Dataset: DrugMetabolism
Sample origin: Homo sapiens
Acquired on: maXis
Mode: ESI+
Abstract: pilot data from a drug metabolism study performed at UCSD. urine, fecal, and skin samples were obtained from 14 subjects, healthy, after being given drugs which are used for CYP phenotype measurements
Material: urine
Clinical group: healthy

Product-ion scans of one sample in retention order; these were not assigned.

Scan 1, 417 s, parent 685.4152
#1 337.1012=173
#2 401.1378=168
#3 402.1245=104
#4 513.2535=359
#5 514.2587=101
#6 569.3254=402
#7 570.3079=178
#8 625.3833=1000
#9 626.3866=458
#10 627.4044=117

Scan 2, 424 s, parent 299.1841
#1 90.0621=55
#2 133.0863=94
#3 192.9573=58
#4 217.8911=63
#5 221.0645=99
#6 239.1460=92
#7 243.0221=55
#8 257.1864=68
#9 291.9816=55
#10 299.1819=1000

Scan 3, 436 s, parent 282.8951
#1 115.9559=138
#2 215.8855=145
#3 220.8698=232
#4 233.8992=315
#5 238.8743=193
#6 243.8818=312
#7 249.9163=148
#8 261.8936=1000
#9 277.9130=244
#10 279.9083=177

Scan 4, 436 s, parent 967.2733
#1 223.0664=362
#2 355.0695=707
#3 356.0699=225
#4 357.0727=225
#5 371.1030=1000
#6 372.1014=379
#7 373.1000=291
#8 429.0883=747
#9 430.0869=313
#10 445.1189=550

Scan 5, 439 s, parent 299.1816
#1 89.0560=64
#2 123.1121=72
#3 133.0871=98
#4 134.0869=129
#5 148.9619=59
#6 171.9911=62
#7 177.1132=82
#8 213.0160=82
#9 283.1782=136
#10 299.1819=1000

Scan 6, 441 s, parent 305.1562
#1 191.8863=42
#2 203.8769=44
#3 234.8966=38
#4 241.1626=34
#5 245.8860=43
#6 252.9113=43
#7 262.8874=44
#8 280.8992=248
#9 282.8944=36
#10 305.1557=1000

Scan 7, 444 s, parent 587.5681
#1 125.0728=108
#2 146.0277=120
#3 159.0381=123
#4 234.8966=112
#5 341.7321=104
#6 422.1493=131
#7 558.0177=235
#8 585.4530=1000
#9 585.5109=131
#10 586.0465=227

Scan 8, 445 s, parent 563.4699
#1 209.1182=191
#2 237.1107=362
#3 281.2931=199
#4 282.2792=1000
#5 293.1750=153
#6 299.3048=180
#7 309.3276=261
#8 310.3106=890
#9 327.3369=298
#10 563.4641=225

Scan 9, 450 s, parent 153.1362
#1 110.0526=34
#2 110.0834=23
#3 115.9642=28
#4 119.9628=24
#5 126.1116=24
#6 136.0813=24
#7 153.1362=1000

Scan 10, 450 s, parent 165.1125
#1 83.0543=112
#2 107.0558=66
#3 109.0725=63
#4 123.0887=68
#5 124.0711=66
#6 124.0854=57
#7 125.0855=68
#8 147.0916=53
#9 148.0837=145
#10 165.1105=1000

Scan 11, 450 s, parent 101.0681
#1 88.9984=89
#2 101.0683=1000

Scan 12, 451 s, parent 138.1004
#1 96.0725=70
#2 116.9681=118
#3 123.0789=65
#4 129.9400=56
#5 138.1008=1000
